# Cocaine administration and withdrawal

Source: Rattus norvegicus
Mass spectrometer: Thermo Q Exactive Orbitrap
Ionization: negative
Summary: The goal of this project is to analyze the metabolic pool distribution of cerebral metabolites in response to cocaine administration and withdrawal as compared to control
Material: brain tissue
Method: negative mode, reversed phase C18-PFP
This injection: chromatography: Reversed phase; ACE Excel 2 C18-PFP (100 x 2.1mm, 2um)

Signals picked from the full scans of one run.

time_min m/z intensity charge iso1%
5.61 291.1 1.4e4 - -
5.61 922.0 1.3e4 - -
5.61 535.5 1.2e4 - -
5.61 844.9 1.2e4 - -
5.61 801.6 1.2e4 - -
5.61 675.6 1.1e4 - -
5.61 914.0 1.1e4 - -
5.61 356.0 1.1e4 - -
5.61 909.1 1.0e4 - -
5.61 137.1 1.0e4 - -
5.61 726.4 9.0e3 - -
5.61 642.7 8.6e3 - -
5.61 455.4 8.5e3 - -
5.61 766.6 8.5e3 - -
5.61 744.4 8.3e3 - -
5.61 961.6 7.6e3 - -
5.61 551.6 7.4e3 - -
5.61 622.1 7.2e3 - -
5.61 946.6 7.0e3 - -
5.62 280.5 4.0e4 - -
5.62 464.2 3.9e4 1 49
5.62 231.2 3.2e4 1 16
5.62 381.1 2.9e4 - -
5.62 323.2 2.5e4 - -
5.62 363.0 2.5e4 - -
5.62 213.3 2.3e4 - -
5.62 820.2 2.3e4 1 57
5.62 795.5 2.1e4 - -
5.62 900.8 2.0e4 - -
5.62 728.5 1.9e4 - -
5.62 157.2 1.7e4 - -
5.62 992.8 1.5e4 - -
5.62 677.6 1.3e4 - -
5.62 912.2 1.3e4 - -
5.62 111.1 1.3e4 - -
5.62 263.2 1.2e4 - -
5.62 907.5 1.2e4 - -
5.62 919.2 1.1e4 - -
5.62 899.5 1.1e4 - -
5.62 798.9 1.1e4 - -
5.62 954.2 1.1e4 - -
5.62 143.1 1.0e4 - -
5.62 606.7 1.0e4 - -
5.62 751.4 1.0e4 1 60
5.62 866.8 9.3e3 - -
5.62 582.3 9.2e3 - -
5.62 737.7 8.8e3 - -
5.62 620.0 8.5e3 - -
5.62 967.1 8.2e3 - -
5.63 671.1 3.0e4 - -
5.63 847.7 2.5e4 - -
5.63 978.1 2.2e4 - -
5.63 669.9 2.2e4 - -
5.63 705.4 2.2e4 - -
5.63 668.7 2.1e4 - -
5.63 891.6 2.1e4 - -
5.63 871.4 1.9e4 - -
5.63 905.8 1.8e4 1 70
5.63 883.3 1.7e4 - -
5.63 886.5 1.6e4 - -
5.63 407.2 1.6e4 - -
5.63 941.4 1.6e4 - -
5.63 652.4 1.4e4 - -
5.63 843.8 1.3e4 - -
5.63 161.2 9.9e3 - -
5.63 710.2 9.2e3 - -
5.63 981.9 8.6e3 - -
5.63 989.9 7.2e3 - -
5.63 815.7 7.0e3 - -
5.63 436.4 6.9e3 - -
5.63 272.9 6.9e3 - -
5.63 870.3 1.8e4 - -
5.63 917.3 1.4e4 - -
5.63 750.3 1.2e4 - -
5.63 896.0 1.2e4 - -
5.63 797.6 1.1e4 - -
5.63 278.4 1.0e4 - -
5.63 755.6 9.8e3 - -
5.63 926.9 9.3e3 - -
5.63 587.9 7.6e3 - -
5.64 855.5 2.6e4 - -
5.64 714.5 2.4e4 - -
5.64 510.6 1.2e4 - -
5.64 677.1 8.4e3 - -
5.64 934.2 8.2e3 - -
5.64 437.4 6.7e3 - -
5.65 359.4 3.3e4 - -
5.65 911.2 1.2e4 - -
5.65 804.1 1.5e4 - -
5.65 890.4 1.4e4 - -
5.65 778.2 1.2e4 - -
5.65 799.1 7.0e3 - -
5.65 801.2 6.7e3 - -
5.66 773.2 2.9e4 - -
5.66 561.7 2.8e4 - -
5.66 884.4 2.1e4 - -
5.66 856.6 2.0e4 - -
5.66 393.2 1.8e4 - -
5.66 397.2 1.4e4 - -
5.66 348.6 1.2e4 - -
